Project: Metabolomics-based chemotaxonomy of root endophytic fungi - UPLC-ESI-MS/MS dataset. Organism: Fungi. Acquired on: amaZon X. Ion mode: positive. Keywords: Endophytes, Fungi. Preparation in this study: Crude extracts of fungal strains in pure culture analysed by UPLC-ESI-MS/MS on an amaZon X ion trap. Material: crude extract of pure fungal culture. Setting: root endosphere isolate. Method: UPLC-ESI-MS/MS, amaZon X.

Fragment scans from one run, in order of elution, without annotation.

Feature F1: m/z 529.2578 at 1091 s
m/z: 323.058 relInt: 193
m/z: 341.054 relInt: 2016
m/z: 341.656 relInt: 179
m/z: 342.147 relInt: 498
m/z: 343.147 relInt: 204
m/z: 411.129 relInt: 1211
m/z: 412.131 relInt: 1220
m/z: 413.197 relInt: 356
m/z: 426.070 relInt: 213
m/z: 435.071 relInt: 220
m/z: 437.144 relInt: 276
m/z: 439.178 relInt: 737
m/z: 440.132 relInt: 397
m/z: 447.421 relInt: 181
m/z: 455.185 relInt: 1509
m/z: 456.129 relInt: 1033
m/z: 457.080 relInt: 299
m/z: 458.138 relInt: 8251
m/z: 459.121 relInt: 3037
m/z: 460.148 relInt: 434
m/z: 465.118 relInt: 535
m/z: 479.176 relInt: 229
m/z: 480.216 relInt: 189
m/z: 481.164 relInt: 1415
m/z: 481.856 relInt: 287
m/z: 482.228 relInt: 484
m/z: 483.148 relInt: 9999
m/z: 484.130 relInt: 2993
m/z: 485.155 relInt: 219
m/z: 488.201 relInt: 183
m/z: 507.694 relInt: 177
m/z: 510.203 relInt: 186
m/z: 510.623 relInt: 200
m/z: 511.127 relInt: 272
m/z: 511.403 relInt: 183
m/z: 512.067 relInt: 348

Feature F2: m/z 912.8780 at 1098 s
m/z: 412.118 relInt: 297
m/z: 483.233 relInt: 1073
m/z: 484.168 relInt: 809
m/z: 501.187 relInt: 1395
m/z: 502.202 relInt: 314
m/z: 596.202 relInt: 365
m/z: 609.337 relInt: 324
m/z: 653.306 relInt: 264
m/z: 679.271 relInt: 1183
m/z: 680.212 relInt: 373
m/z: 697.221 relInt: 1043
m/z: 698.256 relInt: 366
m/z: 706.293 relInt: 408
m/z: 713.411 relInt: 276
m/z: 717.319 relInt: 262
m/z: 744.297 relInt: 844
m/z: 745.369 relInt: 379
m/z: 769.423 relInt: 398
m/z: 823.417 relInt: 623
m/z: 824.413 relInt: 369
m/z: 839.399 relInt: 928
m/z: 840.485 relInt: 567
m/z: 841.408 relInt: 9999
m/z: 842.385 relInt: 4201
m/z: 851.434 relInt: 665
m/z: 852.439 relInt: 498
m/z: 866.570 relInt: 280
m/z: 867.515 relInt: 416
m/z: 868.481 relInt: 941
m/z: 869.425 relInt: 3899
m/z: 870.419 relInt: 2033
m/z: 876.397 relInt: 447
m/z: 879.439 relInt: 273
m/z: 892.435 relInt: 367
m/z: 894.452 relInt: 3181
m/z: 895.407 relInt: 2043

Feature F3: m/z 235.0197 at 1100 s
m/z: 123.050 relInt: 475
m/z: 131.086 relInt: 547
m/z: 132.993 relInt: 306
m/z: 135.171 relInt: 776
m/z: 143.070 relInt: 377
m/z: 144.936 relInt: 554
m/z: 145.130 relInt: 578
m/z: 147.038 relInt: 1872
m/z: 149.060 relInt: 494
m/z: 149.194 relInt: 285
m/z: 153.147 relInt: 305
m/z: 156.107 relInt: 222
m/z: 157.097 relInt: 565
m/z: 159.079 relInt: 482
m/z: 161.083 relInt: 1329
m/z: 163.109 relInt: 1450
m/z: 165.101 relInt: 734
m/z: 173.099 relInt: 4355
m/z: 174.082 relInt: 900
m/z: 175.094 relInt: 9418
m/z: 176.075 relInt: 470
m/z: 187.150 relInt: 566
m/z: 189.103 relInt: 5288
m/z: 189.928 relInt: 425
m/z: 191.054 relInt: 2964
m/z: 192.012 relInt: 2066
m/z: 193.118 relInt: 781
m/z: 199.118 relInt: 1323
m/z: 207.103 relInt: 424
m/z: 215.092 relInt: 5912
m/z: 215.783 relInt: 300
m/z: 216.053 relInt: 545
m/z: 217.116 relInt: 9999
m/z: 218.101 relInt: 401
m/z: 220.176 relInt: 375
m/z: 232.928 relInt: 222

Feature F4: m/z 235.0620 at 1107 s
m/z: 118.928 relInt: 518
m/z: 121.162 relInt: 660
m/z: 123.089 relInt: 598
m/z: 131.165 relInt: 1338
m/z: 135.102 relInt: 1230
m/z: 137.167 relInt: 648
m/z: 143.083 relInt: 456
m/z: 145.050 relInt: 911
m/z: 147.036 relInt: 482
m/z: 149.178 relInt: 407
m/z: 157.082 relInt: 983
m/z: 159.112 relInt: 1266
m/z: 160.066 relInt: 375
m/z: 161.105 relInt: 2131
m/z: 162.084 relInt: 548
m/z: 163.144 relInt: 1388
m/z: 171.120 relInt: 1142
m/z: 173.117 relInt: 4948
m/z: 174.141 relInt: 411
m/z: 175.084 relInt: 9999
m/z: 176.085 relInt: 2571
m/z: 177.110 relInt: 453
m/z: 187.052 relInt: 1388
m/z: 189.164 relInt: 7304
m/z: 191.100 relInt: 2934
m/z: 191.968 relInt: 663
m/z: 192.232 relInt: 458
m/z: 193.144 relInt: 604
m/z: 193.954 relInt: 399
m/z: 199.154 relInt: 1921
m/z: 204.966 relInt: 641
m/z: 207.033 relInt: 576
m/z: 215.091 relInt: 8720
m/z: 216.066 relInt: 1666
m/z: 217.113 relInt: 8525
m/z: 218.947 relInt: 351

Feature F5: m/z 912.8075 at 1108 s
m/z: 412.148 relInt: 588
m/z: 481.166 relInt: 409
m/z: 483.184 relInt: 1461
m/z: 484.189 relInt: 1359
m/z: 501.186 relInt: 1299
m/z: 596.200 relInt: 407
m/z: 609.330 relInt: 532
m/z: 652.217 relInt: 379
m/z: 679.169 relInt: 550
m/z: 679.375 relInt: 508
m/z: 680.277 relInt: 677
m/z: 697.220 relInt: 1230
m/z: 698.295 relInt: 367
m/z: 744.304 relInt: 840
m/z: 745.358 relInt: 387
m/z: 769.383 relInt: 496
m/z: 770.406 relInt: 392
m/z: 823.371 relInt: 1444
m/z: 824.461 relInt: 861
m/z: 839.383 relInt: 883
m/z: 840.443 relInt: 663
m/z: 841.375 relInt: 9999
m/z: 842.389 relInt: 4848
m/z: 851.309 relInt: 503
m/z: 851.512 relInt: 366
m/z: 852.445 relInt: 478
m/z: 866.553 relInt: 540
m/z: 868.495 relInt: 1616
m/z: 869.445 relInt: 4135
m/z: 870.416 relInt: 2068
m/z: 876.392 relInt: 655
m/z: 877.353 relInt: 589
m/z: 884.441 relInt: 498
m/z: 892.441 relInt: 431
m/z: 894.401 relInt: 4084
m/z: 895.361 relInt: 1542

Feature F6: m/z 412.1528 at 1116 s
m/z: 162.094 relInt: 1207
m/z: 170.102 relInt: 1090
m/z: 182.095 relInt: 1279
m/z: 190.112 relInt: 4055
m/z: 196.007 relInt: 1125
m/z: 213.096 relInt: 1651
m/z: 214.076 relInt: 3681
m/z: 225.201 relInt: 1371
m/z: 269.200 relInt: 886
m/z: 272.167 relInt: 756
m/z: 283.120 relInt: 2917
m/z: 284.212 relInt: 1452
m/z: 285.231 relInt: 1172
m/z: 288.270 relInt: 723
m/z: 289.112 relInt: 1553
m/z: 290.203 relInt: 648
m/z: 312.173 relInt: 1708
m/z: 324.166 relInt: 1083
m/z: 336.070 relInt: 911
m/z: 338.230 relInt: 865
m/z: 342.396 relInt: 612
m/z: 355.196 relInt: 3420
m/z: 356.307 relInt: 701
m/z: 368.385 relInt: 733
m/z: 368.898 relInt: 629
m/z: 371.222 relInt: 1723
m/z: 383.982 relInt: 658
m/z: 384.241 relInt: 1243
m/z: 384.742 relInt: 619
m/z: 385.294 relInt: 622
m/z: 392.184 relInt: 1629
m/z: 392.707 relInt: 630
m/z: 393.206 relInt: 700
m/z: 393.696 relInt: 861
m/z: 394.274 relInt: 9999
m/z: 395.219 relInt: 2291

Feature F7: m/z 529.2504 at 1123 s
m/z: 322.993 relInt: 305
m/z: 341.049 relInt: 1258
m/z: 342.064 relInt: 407
m/z: 411.154 relInt: 1116
m/z: 412.161 relInt: 1548
m/z: 413.111 relInt: 377
m/z: 426.117 relInt: 295
m/z: 439.125 relInt: 931
m/z: 441.017 relInt: 296
m/z: 455.159 relInt: 1015
m/z: 456.164 relInt: 432
m/z: 457.135 relInt: 485
m/z: 458.132 relInt: 7944
m/z: 459.136 relInt: 2558
m/z: 460.129 relInt: 607
m/z: 465.120 relInt: 724
m/z: 467.088 relInt: 340
m/z: 468.148 relInt: 438
m/z: 469.362 relInt: 402
m/z: 471.135 relInt: 456
m/z: 477.712 relInt: 305
m/z: 478.149 relInt: 268
m/z: 481.162 relInt: 931
m/z: 481.853 relInt: 275
m/z: 482.122 relInt: 1015
m/z: 483.120 relInt: 9999
m/z: 484.165 relInt: 3220
m/z: 485.005 relInt: 336
m/z: 500.118 relInt: 262
m/z: 503.334 relInt: 453
m/z: 505.287 relInt: 471
m/z: 507.573 relInt: 267
m/z: 511.260 relInt: 461
m/z: 512.109 relInt: 509
m/z: 513.685 relInt: 365
m/z: 518.169 relInt: 275

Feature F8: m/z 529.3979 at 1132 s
m/z: 286.078 relInt: 427
m/z: 323.036 relInt: 812
m/z: 341.034 relInt: 2629
m/z: 342.092 relInt: 671
m/z: 342.862 relInt: 478
m/z: 411.119 relInt: 636
m/z: 411.387 relInt: 448
m/z: 412.142 relInt: 775
m/z: 413.171 relInt: 688
m/z: 439.114 relInt: 789
m/z: 440.052 relInt: 506
m/z: 453.121 relInt: 525
m/z: 455.162 relInt: 1350
m/z: 458.114 relInt: 8734
m/z: 459.051 relInt: 2949
m/z: 460.208 relInt: 706
m/z: 465.176 relInt: 457
m/z: 479.066 relInt: 419
m/z: 481.139 relInt: 1350
m/z: 481.945 relInt: 585
m/z: 482.305 relInt: 514
m/z: 483.123 relInt: 9999
m/z: 483.906 relInt: 1576
m/z: 484.179 relInt: 2795
m/z: 485.057 relInt: 572
m/z: 486.234 relInt: 404
m/z: 497.212 relInt: 443
m/z: 500.819 relInt: 552
m/z: 501.847 relInt: 433
m/z: 502.779 relInt: 550
m/z: 503.213 relInt: 563
m/z: 510.517 relInt: 603
m/z: 511.618 relInt: 1000
m/z: 513.147 relInt: 642
m/z: 513.661 relInt: 1135
m/z: 515.982 relInt: 449

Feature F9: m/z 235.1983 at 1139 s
m/z: 105.121 relInt: 345
m/z: 119.060 relInt: 655
m/z: 123.106 relInt: 808
m/z: 131.075 relInt: 440
m/z: 133.134 relInt: 897
m/z: 135.133 relInt: 526
m/z: 145.116 relInt: 1099
m/z: 147.117 relInt: 1466
m/z: 149.146 relInt: 669
m/z: 156.970 relInt: 398
m/z: 159.080 relInt: 2204
m/z: 161.105 relInt: 2524
m/z: 163.165 relInt: 2148
m/z: 165.059 relInt: 1111
m/z: 173.138 relInt: 4555
m/z: 175.095 relInt: 9999
m/z: 176.137 relInt: 893
m/z: 177.090 relInt: 454
m/z: 178.973 relInt: 330
m/z: 187.128 relInt: 1479
m/z: 188.060 relInt: 381
m/z: 189.115 relInt: 5268
m/z: 191.079 relInt: 2851
m/z: 192.058 relInt: 862
m/z: 193.046 relInt: 1538
m/z: 197.205 relInt: 392
m/z: 197.897 relInt: 363
m/z: 199.142 relInt: 1159
m/z: 204.959 relInt: 317
m/z: 207.087 relInt: 1647
m/z: 215.061 relInt: 4260
m/z: 215.169 relInt: 851
m/z: 216.068 relInt: 493
m/z: 217.094 relInt: 9369
m/z: 219.084 relInt: 324
m/z: 220.034 relInt: 807

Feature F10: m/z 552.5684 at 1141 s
m/z: 359.937 relInt: 1088
m/z: 361.862 relInt: 9999
m/z: 362.935 relInt: 1697
m/z: 472.025 relInt: 938
m/z: 476.430 relInt: 1307
m/z: 489.589 relInt: 942
m/z: 490.238 relInt: 1131
m/z: 490.890 relInt: 1432
m/z: 491.071 relInt: 1113
m/z: 491.288 relInt: 1659
m/z: 492.010 relInt: 4633
m/z: 492.472 relInt: 1240
m/z: 492.726 relInt: 1719
m/z: 493.088 relInt: 2156
m/z: 493.988 relInt: 1249
m/z: 494.379 relInt: 904
m/z: 494.658 relInt: 1339
m/z: 494.965 relInt: 1199
m/z: 505.012 relInt: 1099
m/z: 505.922 relInt: 2341
m/z: 507.588 relInt: 1167
m/z: 508.055 relInt: 1179
m/z: 510.328 relInt: 1225
m/z: 515.793 relInt: 945
m/z: 520.921 relInt: 953
m/z: 523.440 relInt: 2500
m/z: 523.803 relInt: 1728
m/z: 524.172 relInt: 1583
m/z: 524.576 relInt: 1296
m/z: 526.184 relInt: 1265
m/z: 531.554 relInt: 887
m/z: 533.083 relInt: 900
m/z: 533.676 relInt: 1600
m/z: 534.135 relInt: 1056
m/z: 534.464 relInt: 1012
m/z: 536.110 relInt: 1645

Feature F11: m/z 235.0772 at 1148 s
m/z: 105.068 relInt: 463
m/z: 109.147 relInt: 382
m/z: 111.115 relInt: 343
m/z: 121.125 relInt: 450
m/z: 123.099 relInt: 303
m/z: 131.053 relInt: 1820
m/z: 133.050 relInt: 528
m/z: 135.141 relInt: 418
m/z: 137.135 relInt: 654
m/z: 146.994 relInt: 286
m/z: 151.139 relInt: 434
m/z: 156.966 relInt: 322
m/z: 158.167 relInt: 319
m/z: 159.110 relInt: 2114
m/z: 161.094 relInt: 2529
m/z: 163.118 relInt: 2976
m/z: 165.012 relInt: 646
m/z: 171.052 relInt: 908
m/z: 173.068 relInt: 5571
m/z: 174.132 relInt: 556
m/z: 175.101 relInt: 7441
m/z: 176.056 relInt: 822
m/z: 177.132 relInt: 807
m/z: 179.093 relInt: 407
m/z: 189.108 relInt: 7192
m/z: 191.125 relInt: 5458
m/z: 192.059 relInt: 379
m/z: 193.056 relInt: 2344
m/z: 199.210 relInt: 521
m/z: 205.050 relInt: 514
m/z: 207.052 relInt: 1391
m/z: 215.072 relInt: 4824
m/z: 216.211 relInt: 295
m/z: 217.132 relInt: 9999
m/z: 219.980 relInt: 476
m/z: 220.161 relInt: 420

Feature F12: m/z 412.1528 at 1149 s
m/z: 162.016 relInt: 1242
m/z: 170.053 relInt: 1033
m/z: 182.225 relInt: 623
m/z: 190.083 relInt: 817
m/z: 196.082 relInt: 491
m/z: 199.928 relInt: 608
m/z: 213.183 relInt: 456
m/z: 214.079 relInt: 3623
m/z: 215.026 relInt: 1020
m/z: 217.180 relInt: 893
m/z: 231.174 relInt: 707
m/z: 248.180 relInt: 543
m/z: 257.235 relInt: 463
m/z: 270.187 relInt: 746
m/z: 283.173 relInt: 1087
m/z: 288.997 relInt: 423
m/z: 302.107 relInt: 425
m/z: 304.284 relInt: 475
m/z: 312.162 relInt: 457
m/z: 324.093 relInt: 554
m/z: 330.398 relInt: 427
m/z: 338.211 relInt: 512
m/z: 353.190 relInt: 775
m/z: 354.256 relInt: 873
m/z: 355.197 relInt: 2827
m/z: 356.218 relInt: 754
m/z: 371.214 relInt: 773
m/z: 373.961 relInt: 468
m/z: 384.011 relInt: 526
m/z: 384.233 relInt: 1277
m/z: 392.257 relInt: 428
m/z: 394.284 relInt: 9999
m/z: 395.225 relInt: 3520
m/z: 406.818 relInt: 594
m/z: 408.493 relInt: 448
m/z: 409.300 relInt: 820

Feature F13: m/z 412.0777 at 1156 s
m/z: 126.022 relInt: 1125
m/z: 147.027 relInt: 1456
m/z: 161.147 relInt: 748
m/z: 170.084 relInt: 1119
m/z: 179.178 relInt: 1642
m/z: 182.166 relInt: 1709
m/z: 190.018 relInt: 3015
m/z: 202.959 relInt: 712
m/z: 214.128 relInt: 4174
m/z: 215.040 relInt: 876
m/z: 217.157 relInt: 2124
m/z: 223.151 relInt: 856
m/z: 244.147 relInt: 1042
m/z: 252.115 relInt: 969
m/z: 252.308 relInt: 876
m/z: 270.133 relInt: 1581
m/z: 281.209 relInt: 880
m/z: 283.188 relInt: 4909
m/z: 284.208 relInt: 2715
m/z: 288.957 relInt: 3640
m/z: 289.082 relInt: 871
m/z: 299.330 relInt: 735
m/z: 302.322 relInt: 976
m/z: 344.085 relInt: 1155
m/z: 353.209 relInt: 1824
m/z: 355.150 relInt: 865
m/z: 371.303 relInt: 792
m/z: 374.834 relInt: 816
m/z: 384.246 relInt: 1152
m/z: 388.678 relInt: 713
m/z: 389.027 relInt: 663
m/z: 391.928 relInt: 952
m/z: 393.289 relInt: 3056
m/z: 394.247 relInt: 9999
m/z: 395.195 relInt: 4450
m/z: 409.178 relInt: 820

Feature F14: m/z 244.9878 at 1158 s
m/z: 109.053 relInt: 1439
m/z: 120.120 relInt: 2098
m/z: 121.079 relInt: 3178
m/z: 123.144 relInt: 1662
m/z: 129.044 relInt: 1512
m/z: 135.057 relInt: 1810
m/z: 145.014 relInt: 1694
m/z: 147.074 relInt: 1323
m/z: 157.039 relInt: 3420
m/z: 159.018 relInt: 4672
m/z: 161.024 relInt: 4282
m/z: 163.207 relInt: 1257
m/z: 166.989 relInt: 1376
m/z: 169.175 relInt: 793
m/z: 170.977 relInt: 1509
m/z: 173.157 relInt: 1483
m/z: 174.905 relInt: 710
m/z: 176.086 relInt: 2480
m/z: 185.094 relInt: 4423
m/z: 187.015 relInt: 2846
m/z: 188.049 relInt: 1693
m/z: 189.146 relInt: 7275
m/z: 197.084 relInt: 1240
m/z: 199.160 relInt: 6801
m/z: 201.048 relInt: 3061
m/z: 202.147 relInt: 806
m/z: 203.076 relInt: 3791
m/z: 207.022 relInt: 1709
m/z: 209.084 relInt: 3745
m/z: 215.057 relInt: 1322
m/z: 215.247 relInt: 2118
m/z: 217.049 relInt: 6440
m/z: 223.054 relInt: 726
m/z: 225.834 relInt: 1415
m/z: 227.091 relInt: 9999
m/z: 229.006 relInt: 2113

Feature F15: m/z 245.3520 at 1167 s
m/z: 120.109 relInt: 1800
m/z: 121.082 relInt: 1220
m/z: 131.054 relInt: 891
m/z: 133.127 relInt: 903
m/z: 143.155 relInt: 2270
m/z: 145.078 relInt: 867
m/z: 156.940 relInt: 3181
m/z: 157.134 relInt: 1276
m/z: 159.136 relInt: 5737
m/z: 161.024 relInt: 1693
m/z: 167.053 relInt: 1321
m/z: 169.128 relInt: 779
m/z: 170.996 relInt: 774
m/z: 172.933 relInt: 1396
m/z: 173.105 relInt: 1739
m/z: 177.121 relInt: 1623
m/z: 183.146 relInt: 1333
m/z: 185.015 relInt: 2171
m/z: 185.208 relInt: 1261
m/z: 187.131 relInt: 2148
m/z: 189.040 relInt: 3711
m/z: 198.145 relInt: 826
m/z: 199.156 relInt: 1359
m/z: 201.098 relInt: 2802
m/z: 203.120 relInt: 5161
m/z: 206.991 relInt: 1207
m/z: 209.076 relInt: 2798
m/z: 211.959 relInt: 625
m/z: 215.062 relInt: 1130
m/z: 217.173 relInt: 2184
m/z: 225.060 relInt: 2491
m/z: 227.167 relInt: 9999
m/z: 229.036 relInt: 831
m/z: 232.863 relInt: 959
m/z: 236.159 relInt: 693
m/z: 242.022 relInt: 622
